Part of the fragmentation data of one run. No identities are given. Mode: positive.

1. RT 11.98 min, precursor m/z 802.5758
[158.9649, 566]; [226.9509, 999]; [326.8802, 362]; [427.2553, 362]; [430.9160, 472]; [542.9208, 378]; [702.8569, 385]; [714.5374, 393]; [743.4854, 582]; [745.4841, 488].

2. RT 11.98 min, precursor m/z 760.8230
[158.9678, 666]; [164.0140, 357]; [184.0723, 999]; [226.9516, 412]; [226.9889, 369]; [336.2565, 315]; [355.1521, 291]; [405.2350, 321]; [467.3077, 303]; [523.3077, 285].

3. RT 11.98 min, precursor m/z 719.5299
[135.0796, 144]; [175.1525, 147]; [226.9523, 221]; [235.1305, 149]; [256.1231, 167]; [359.2567, 999]; [360.2589, 288]; [362.9294, 152]; [364.2586, 471]; [581.4973, 391].

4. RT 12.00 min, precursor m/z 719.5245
[328.2577, 241]; [359.2560, 999]; [360.2663, 430]; [362.9244, 153]; [364.2603, 699]; [446.8853, 160]; [482.2710, 220]; [581.4987, 199]; [717.5626, 298]; [719.5236, 171].

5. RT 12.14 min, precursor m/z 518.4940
[158.9630, 637]; [181.9616, 287]; [244.9574, 270]; [262.1523, 304]; [269.0989, 253]; [270.3141, 253]; [296.8028, 287]; [364.1675, 247]; [516.4426, 293]; [518.4872, 999].

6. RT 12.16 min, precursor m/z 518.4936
[226.9519, 534]; [294.9276, 278]; [382.9600, 216]; [385.1818, 335]; [434.2896, 301]; [448.4503, 318]; [495.2834, 238]; [516.4011, 227]; [516.4328, 221]; [518.4944, 999].

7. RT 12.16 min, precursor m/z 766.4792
[184.0726, 531]; [226.9500, 986]; [228.9487, 117]; [275.1256, 132]; [294.9349, 339]; [362.9242, 999]; [368.8620, 120]; [430.9133, 576]; [518.4868, 130]; [766.4717, 341].

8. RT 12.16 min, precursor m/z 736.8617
[120.9744, 480]; [226.9519, 999]; [328.2337, 341]; [406.4010, 373]; [430.9152, 727]; [498.8920, 512]; [655.5386, 329]; [667.5280, 715]; [695.4888, 367]; [733.5354, 639].

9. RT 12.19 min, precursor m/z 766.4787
[125.0021, 140]; [158.9191, 156]; [184.0725, 277]; [226.9509, 999]; [294.9382, 374]; [362.9259, 585]; [363.9256, 159]; [430.9140, 372]; [566.8946, 144]; [766.4835, 360].

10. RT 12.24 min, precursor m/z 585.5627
[158.9640, 457]; [226.9482, 521]; [242.9299, 510]; [243.9400, 733]; [327.2216, 457]; [430.9177, 584]; [518.4899, 978]; [554.8634, 489]; [583.3541, 531]; [585.5604, 999].

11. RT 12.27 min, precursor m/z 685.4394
[174.9368, 163]; [175.1105, 140]; [213.9431, 140]; [226.9493, 147]; [233.1402, 172]; [563.6788, 144]; [663.4611, 166]; [683.4097, 169]; [683.5934, 214]; [685.4368, 999].

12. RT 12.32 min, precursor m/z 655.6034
[226.9497, 644]; [262.1063, 276]; [298.2941, 355]; [331.2237, 309]; [371.3597, 283]; [402.2885, 276]; [518.4855, 283]; [529.4119, 276]; [590.5426, 276]; [655.5938, 999].

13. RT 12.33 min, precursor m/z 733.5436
[123.0834, 341]; [131.0801, 297]; [226.9497, 898]; [325.0551, 329]; [327.8906, 398]; [362.9232, 999]; [430.9211, 392]; [498.8897, 322]; [664.5888, 480]; [729.5911, 335].

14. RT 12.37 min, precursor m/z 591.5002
[122.0952, 443]; [145.0974, 419]; [158.9619, 653]; [262.2516, 677]; [283.2585, 637]; [311.2930, 919]; [312.3275, 612]; [556.8302, 419]; [589.3959, 427]; [591.5018, 999].

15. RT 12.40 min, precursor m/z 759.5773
[146.9842, 156]; [184.0769, 177]; [220.9324, 156]; [226.9532, 368]; [352.8986, 224]; [365.3039, 130]; [427.3717, 159]; [591.5066, 177]; [742.1990, 156]; [759.5745, 999].

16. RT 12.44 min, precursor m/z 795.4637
[158.9634, 554]; [179.1049, 96]; [184.0711, 96]; [226.9514, 999]; [227.9527, 80]; [254.0778, 99]; [474.8979, 96]; [554.3732, 83]; [613.5005, 85]; [793.6204, 82].

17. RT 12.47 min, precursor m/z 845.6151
[138.9398, 548]; [145.1015, 491]; [169.1950, 475]; [226.9536, 572]; [334.2639, 443]; [347.2697, 451]; [440.3552, 451]; [591.4943, 637]; [843.7816, 516]; [845.6119, 999].

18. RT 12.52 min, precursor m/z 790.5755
[112.0746, 201]; [158.9630, 293]; [184.0691, 234]; [226.9484, 999]; [227.9518, 296]; [446.8763, 230]; [447.9004, 388]; [585.5227, 212]; [731.4896, 311]; [790.5639, 307].

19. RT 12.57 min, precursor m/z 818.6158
[145.9898, 232]; [158.9743, 244]; [162.1144, 223]; [184.0708, 596]; [218.9234, 206]; [226.9473, 656]; [430.9103, 373]; [501.4113, 270]; [814.6628, 210]; [818.6115, 999].

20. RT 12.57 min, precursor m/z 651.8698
[109.1026, 416]; [158.9618, 699]; [175.9486, 442]; [226.9520, 999]; [242.9267, 699]; [243.9381, 592]; [275.2414, 495]; [362.9248, 548]; [379.1942, 495]; [398.3225, 451].

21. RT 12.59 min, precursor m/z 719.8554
[158.9635, 323]; [164.0194, 570]; [184.0707, 599]; [226.9518, 999]; [359.2599, 770]; [360.2570, 423]; [362.9214, 429]; [419.2809, 329]; [652.5184, 335]; [717.5709, 405].

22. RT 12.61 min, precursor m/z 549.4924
[144.0068, 744]; [221.1983, 940]; [226.9481, 744]; [265.9760, 705]; [299.2133, 783]; [344.1333, 999]; [356.8753, 705]; [372.8116, 783]; [411.2033, 940]; [461.4666, 842].

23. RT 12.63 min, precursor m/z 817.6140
[184.0720, 242]; [226.9505, 155]; [289.1396, 119]; [397.3069, 135]; [418.3404, 119]; [566.8959, 171]; [681.5681, 123]; [757.5118, 123]; [815.6509, 189]; [817.6059, 999].

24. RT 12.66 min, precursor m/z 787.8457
[158.9653, 583]; [184.0754, 874]; [226.9505, 999]; [242.9165, 716]; [243.9437, 425]; [254.8995, 441]; [295.9356, 433]; [379.9243, 533]; [430.9013, 549]; [731.4895, 749].

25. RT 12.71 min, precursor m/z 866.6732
[176.1438, 314]; [197.1426, 212]; [204.1804, 208]; [226.9500, 999]; [252.1820, 212]; [265.1945, 200]; [362.9215, 396]; [430.9125, 273]; [772.6417, 200]; [866.6602, 660].

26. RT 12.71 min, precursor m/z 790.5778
[184.0743, 999]; [226.9525, 648]; [242.9319, 582]; [362.9312, 893]; [392.9421, 337]; [498.9468, 324]; [726.4863, 351]; [731.5244, 562]; [733.5165, 377]; [790.5770, 390].

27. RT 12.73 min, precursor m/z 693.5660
[158.9648, 357]; [226.9535, 616]; [273.9593, 331]; [294.9442, 513]; [313.2881, 305]; [379.3284, 402]; [399.2122, 506]; [415.3678, 331]; [691.5089, 324]; [693.5601, 999].

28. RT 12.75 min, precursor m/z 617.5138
[216.9264, 409]; [223.0624, 409]; [312.3202, 362]; [313.3227, 338]; [465.2416, 330]; [500.7649, 417]; [556.8284, 330]; [614.4797, 370]; [615.5276, 346]; [617.5085, 999].

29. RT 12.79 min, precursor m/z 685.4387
[107.9689, 689]; [137.0561, 450]; [216.9204, 500]; [269.2288, 440]; [617.5039, 689]; [617.5793, 489]; [618.5076, 879]; [682.5419, 589]; [683.4188, 489]; [683.5662, 999].

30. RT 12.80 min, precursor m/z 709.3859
[135.1140, 568]; [226.9503, 999]; [301.2008, 505]; [361.2674, 558]; [452.2570, 505]; [468.5376, 505]; [480.8312, 515]; [496.2659, 579]; [643.5328, 736]; [709.3846, 652].

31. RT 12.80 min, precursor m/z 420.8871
[166.1219, 385]; [191.1370, 409]; [226.9566, 385]; [256.2756, 354]; [263.1638, 393]; [298.3459, 385]; [321.1457, 409]; [361.1553, 393]; [419.2696, 999]; [419.3060, 684].

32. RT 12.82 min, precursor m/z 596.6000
[54.9098, 118]; [135.1212, 118]; [226.9493, 226]; [311.2937, 346]; [312.2905, 257]; [312.3268, 385]; [313.3281, 168]; [330.3378, 192]; [593.5064, 150]; [596.5930, 999].

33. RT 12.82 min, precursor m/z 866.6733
[136.1520, 166]; [184.0709, 181]; [197.1341, 198]; [226.9514, 999]; [227.9428, 184]; [242.9285, 174]; [297.2274, 177]; [362.9243, 244]; [430.9178, 411]; [866.6619, 652].

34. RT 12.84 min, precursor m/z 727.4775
[131.0805, 268]; [146.9815, 273]; [158.9642, 337]; [226.9508, 415]; [320.9489, 279]; [362.9331, 410]; [591.5002, 999]; [592.4962, 405]; [685.4371, 531]; [686.4315, 762].

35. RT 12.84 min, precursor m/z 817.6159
[109.1026, 410]; [184.0703, 899]; [226.9517, 755]; [242.9255, 367]; [407.3961, 367]; [416.9662, 395]; [566.8879, 489]; [654.6295, 474]; [814.6110, 410]; [817.6087, 999].

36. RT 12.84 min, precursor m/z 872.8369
[158.9643, 588]; [201.1196, 578]; [226.9542, 999]; [362.9275, 744]; [430.8965, 833]; [591.4823, 539]; [634.8711, 676]; [766.4781, 539]; [803.5629, 490]; [830.2814, 509].

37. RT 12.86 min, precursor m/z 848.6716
[138.1317, 329]; [139.1528, 427]; [171.1195, 381]; [187.1507, 355]; [201.1645, 552]; [226.9487, 999]; [430.9124, 473]; [441.3434, 361]; [447.9069, 375]; [500.3656, 710].

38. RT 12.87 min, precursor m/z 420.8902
[158.9610, 240]; [176.9839, 331]; [216.9233, 441]; [218.9131, 246]; [226.9528, 999]; [285.1184, 234]; [321.1451, 344]; [373.2793, 272]; [419.2350, 493]; [419.2795, 448].

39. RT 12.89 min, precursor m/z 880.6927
[226.9516, 622]; [226.9888, 314]; [266.9689, 277]; [275.2080, 319]; [430.9164, 481]; [440.3454, 371]; [527.4561, 288]; [566.8907, 282]; [729.4960, 277]; [880.6843, 999].

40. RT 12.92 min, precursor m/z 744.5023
[99.0495, 251]; [158.9618, 433]; [184.0723, 999]; [226.9500, 487]; [462.2204, 261]; [603.4828, 256]; [701.4487, 374]; [702.4641, 271]; [711.3518, 266]; [744.4999, 551].

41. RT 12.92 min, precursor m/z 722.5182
[131.0832, 329]; [142.0278, 312]; [158.9647, 300]; [226.9516, 999]; [243.9343, 554]; [277.2580, 294]; [359.2609, 479]; [362.9274, 364]; [425.1822, 318]; [685.4359, 387].

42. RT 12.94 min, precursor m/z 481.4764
[123.0437, 361]; [212.2018, 333]; [238.1346, 333]; [240.2369, 631]; [241.2328, 312]; [242.2438, 999]; [278.1488, 354]; [296.2916, 326]; [448.1969, 305]; [451.4729, 411].

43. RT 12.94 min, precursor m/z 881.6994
[226.9489, 744]; [227.9605, 578]; [243.9305, 646]; [258.1831, 519]; [339.2057, 509]; [430.9138, 744]; [491.2627, 500]; [521.2568, 842]; [540.8966, 637]; [881.6886, 999].

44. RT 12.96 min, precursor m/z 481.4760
[133.9949, 304]; [212.2005, 240]; [212.2323, 230]; [240.2319, 999]; [241.2321, 343]; [242.2457, 930]; [243.2444, 255]; [266.1273, 284]; [343.1198, 279]; [459.3094, 255].

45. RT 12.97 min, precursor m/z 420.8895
[132.8577, 510]; [217.0812, 662]; [226.9511, 479]; [235.1264, 560]; [298.3387, 459]; [301.8911, 479]; [353.2739, 632]; [354.2709, 469]; [355.2449, 428]; [419.2690, 999].

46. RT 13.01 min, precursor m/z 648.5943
[158.9635, 767]; [226.9523, 999]; [235.1247, 535]; [243.9437, 504]; [264.2769, 706]; [285.2164, 666]; [446.9822, 474]; [580.2084, 545]; [585.2593, 484]; [648.5887, 989].

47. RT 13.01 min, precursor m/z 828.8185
[119.0984, 599]; [158.9644, 514]; [226.9534, 999]; [285.1929, 628]; [294.9349, 904]; [328.2269, 514]; [430.9211, 799]; [498.8949, 752]; [692.8225, 695]; [826.6808, 666].

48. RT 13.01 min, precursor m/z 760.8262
[137.0588, 265]; [184.0755, 999]; [216.9222, 338]; [226.9467, 463]; [352.8905, 354]; [363.9209, 307]; [379.3260, 276]; [430.9141, 354]; [562.8674, 291]; [705.4864, 343].

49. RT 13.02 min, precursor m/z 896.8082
[147.1119, 376]; [226.9507, 999]; [420.8851, 460]; [422.9092, 333]; [430.9049, 694]; [488.8682, 432]; [556.8482, 333]; [749.5256, 354]; [763.5413, 319]; [893.8893, 319].

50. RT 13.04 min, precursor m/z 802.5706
[158.9642, 704]; [184.0697, 620]; [226.9525, 999]; [362.9317, 749]; [498.9066, 598]; [566.8931, 553]; [692.8748, 394]; [743.5530, 454]; [799.6933, 681]; [802.5757, 515].

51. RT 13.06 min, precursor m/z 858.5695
[218.9144, 415]; [226.9554, 999]; [227.9564, 461]; [245.9387, 392]; [250.1582, 461]; [362.9322, 577]; [430.9146, 592]; [790.5829, 577]; [791.5811, 438]; [795.6487, 446].

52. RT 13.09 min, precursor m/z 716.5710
[226.9485, 151]; [256.0826, 186]; [298.9317, 178]; [339.2856, 999]; [340.2923, 198]; [362.9222, 460]; [378.2763, 210]; [379.9120, 154]; [576.5522, 210]; [647.5772, 160].

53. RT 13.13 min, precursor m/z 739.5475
[164.0046, 340]; [184.0702, 421]; [226.9509, 999]; [226.9809, 198]; [362.9264, 431]; [430.9156, 338]; [441.2335, 170]; [634.9095, 183]; [697.5039, 213]; [701.4372, 163].

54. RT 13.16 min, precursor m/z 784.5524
[158.9598, 335]; [184.0731, 987]; [207.9984, 999]; [226.9496, 720]; [242.9241, 307]; [362.9259, 484]; [577.5490, 720]; [578.5652, 478]; [782.5654, 326]; [784.5484, 254].

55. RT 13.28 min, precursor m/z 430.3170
[232.9296, 413]; [261.1510, 666]; [275.1472, 592]; [281.7362, 401]; [311.2923, 617]; [343.1952, 635]; [369.8630, 401]; [403.7699, 617]; [406.7147, 561]; [430.3131, 999].

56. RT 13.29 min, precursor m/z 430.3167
[144.0733, 589]; [232.9281, 893]; [261.1544, 999]; [311.2945, 862]; [317.1967, 956]; [368.8616, 652]; [379.3600, 589]; [394.3225, 589]; [403.7665, 599]; [417.8108, 631].

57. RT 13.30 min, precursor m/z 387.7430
[212.1921, 234]; [214.9168, 551]; [232.9209, 432]; [250.9378, 493]; [261.7622, 251]; [267.1573, 304]; [303.1822, 423]; [337.2068, 366]; [341.1781, 999]; [343.1848, 280].

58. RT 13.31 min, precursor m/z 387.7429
[214.9196, 351]; [232.9294, 233]; [249.1363, 265]; [250.9374, 304]; [335.3920, 253]; [341.1785, 999]; [342.1829, 332]; [356.8364, 265]; [359.1836, 237]; [368.4526, 257].

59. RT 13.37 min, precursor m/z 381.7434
[112.1207, 316]; [162.9430, 341]; [231.9294, 322]; [265.2747, 310]; [277.0649, 436]; [295.1319, 398]; [320.9123, 341]; [340.3677, 386]; [341.1801, 999]; [342.1777, 512].

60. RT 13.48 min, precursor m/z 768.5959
[184.0752, 999]; [319.2155, 235]; [378.3225, 261]; [553.2763, 401]; [590.5485, 280]; [620.7274, 426]; [640.8380, 286]; [686.7406, 267]; [766.4883, 280]; [768.5961, 350].

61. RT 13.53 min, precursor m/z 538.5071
[281.1591, 331]; [395.4835, 522]; [424.4713, 337]; [442.4798, 404]; [445.8254, 450]; [451.4814, 357]; [480.4883, 615]; [498.4859, 615]; [507.0152, 390]; [507.4925, 999].

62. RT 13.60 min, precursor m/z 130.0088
[99.9797, 999]; [106.6646, 98]; [116.9717, 862]; [121.9628, 862].

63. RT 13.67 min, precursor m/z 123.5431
[102.9246, 250]; [107.0471, 273]; [107.0718, 999]; [115.9993, 312].

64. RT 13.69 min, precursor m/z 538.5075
[223.0621, 304]; [442.4845, 505]; [446.8645, 364]; [451.4926, 576]; [464.8740, 516]; [465.8634, 402]; [482.8612, 310]; [498.4912, 885]; [498.9994, 413]; [507.4951, 999].

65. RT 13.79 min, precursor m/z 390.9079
[112.0408, 653]; [289.9749, 471]; [309.1505, 432]; [311.1646, 471]; [312.0529, 538]; [314.2632, 471]; [317.8913, 490]; [329.1744, 999]; [332.3976, 557]; [335.9134, 432].

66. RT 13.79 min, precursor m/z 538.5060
[386.4745, 390]; [395.4853, 376]; [430.8514, 410]; [451.4811, 719]; [462.9917, 376]; [464.8700, 431]; [480.4797, 452]; [498.5008, 630]; [507.4893, 999]; [507.9874, 397].

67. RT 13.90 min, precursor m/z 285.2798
[97.0974, 590]; [111.9672, 445]; [155.0885, 509]; [167.9188, 572]; [186.9313, 436]; [210.8892, 409]; [216.9644, 490]; [234.9444, 999]; [244.9320, 445]; [262.9026, 409].

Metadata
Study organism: Bryozoan and Tunicates
Acquired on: maXis
Preparation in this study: Invertebrate extracts analysed by UPLC-MS/MS on a maXis instrument.
Study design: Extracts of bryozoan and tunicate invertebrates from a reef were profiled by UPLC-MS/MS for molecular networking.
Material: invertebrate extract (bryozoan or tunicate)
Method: UPLC-MS/MS, maXis
Data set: Moorea Reef Invertebrate Interactions UPLC MS/MS
